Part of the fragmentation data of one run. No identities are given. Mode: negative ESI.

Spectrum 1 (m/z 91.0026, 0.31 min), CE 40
(54.0974 100)

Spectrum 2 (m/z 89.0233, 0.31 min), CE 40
(71.0128 2); (80.1448 1); (80.1563 1); (87.0080 2);
(89.0232 100)

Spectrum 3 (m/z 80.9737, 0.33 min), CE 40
(56.9545 100)

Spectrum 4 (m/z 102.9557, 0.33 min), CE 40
(95.1230 100)

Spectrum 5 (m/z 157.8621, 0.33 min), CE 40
(61.9872 5); (70.9979 11); (86.9927 17); (87.9944 2);
(100.9336 3); (102.9877 34); (114.9873 18); (115.9201 4);
(122.8932 3); (125.8725 12); (127.8694 4); (130.9827 100);
(131.9841 6); (141.8681 2); (157.8624 15)

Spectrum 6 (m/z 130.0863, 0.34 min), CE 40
(85.0646 11); (88.0386 8); (102.9878 36); (130.0860 100)

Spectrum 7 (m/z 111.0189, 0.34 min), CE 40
(104.7150 17); (111.0192 100)

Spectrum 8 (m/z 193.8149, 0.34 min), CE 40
(158.8457 10); (160.8412 100); (160.8652 3); (193.8154 4)

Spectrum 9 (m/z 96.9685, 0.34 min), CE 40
(78.9579 100); (79.9563 35)

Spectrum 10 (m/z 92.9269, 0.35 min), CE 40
(67.9163 13); (83.4820 14); (92.9270 100)

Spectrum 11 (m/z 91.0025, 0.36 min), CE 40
(54.2111 88); (69.9355 100); (71.7513 82)

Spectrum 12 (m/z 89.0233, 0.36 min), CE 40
(71.0125 3); (87.0076 1); (89.0232 100)

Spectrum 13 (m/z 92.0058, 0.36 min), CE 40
(79.6322 100)

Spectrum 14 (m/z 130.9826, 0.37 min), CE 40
(68.9211 27); (102.9874 100); (115.9193 65)

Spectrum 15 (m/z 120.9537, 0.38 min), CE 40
(92.9588 100); (94.0282 26); (94.9557 56)

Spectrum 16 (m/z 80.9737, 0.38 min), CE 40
(60.3333 100)

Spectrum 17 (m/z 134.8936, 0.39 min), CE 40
(92.0247 8); (134.8938 100)

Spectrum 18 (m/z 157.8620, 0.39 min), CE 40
(70.9978 6); (86.9926 15); (102.9875 36); (103.9887 2);
(114.9875 12); (125.8720 3); (130.9826 100); (131.9838 7);
(157.8620 4)

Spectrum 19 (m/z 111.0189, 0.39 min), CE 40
(87.2445 17); (111.0184 100)

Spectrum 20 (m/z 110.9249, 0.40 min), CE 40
(110.9241 79); (111.0183 100)

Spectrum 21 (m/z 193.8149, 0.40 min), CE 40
(158.8458 9); (160.8411 100); (193.8145 4)

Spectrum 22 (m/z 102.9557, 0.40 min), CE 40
(60.6923 28); (74.9924 100); (80.1457 26)

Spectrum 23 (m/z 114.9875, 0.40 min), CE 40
(86.9924 3); (97.9303 5); (99.9247 100); (102.9877 12)

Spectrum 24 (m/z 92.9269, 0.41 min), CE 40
(76.8714 14); (80.0736 15); (92.9267 100)

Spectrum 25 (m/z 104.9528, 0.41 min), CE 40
(80.5269 83); (92.9583 100)

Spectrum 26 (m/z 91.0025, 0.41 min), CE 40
(59.4841 94); (61.7996 100)

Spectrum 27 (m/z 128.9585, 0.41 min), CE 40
(61.9872 48); (86.9922 10); (102.9875 100); (107.2252 7)

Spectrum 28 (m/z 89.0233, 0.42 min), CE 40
(71.0129 3); (78.1766 1); (87.0082 2); (89.0233 100)

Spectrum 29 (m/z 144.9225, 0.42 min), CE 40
(64.6065 95); (114.0952 100)

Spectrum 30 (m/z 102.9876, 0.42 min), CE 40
(52.7205 40); (74.9599 42); (74.9924 100); (81.8060 39)

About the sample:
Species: Homo sapiens
Mass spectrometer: Thermo Q Exactive HF-X Orbitrap
Method: negative ion mode
Material: gastric cancer cells
Strain: SNU-668 Erastin-resistant
Genotype: non-targeting control shRNA
This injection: treatment: Control
Study: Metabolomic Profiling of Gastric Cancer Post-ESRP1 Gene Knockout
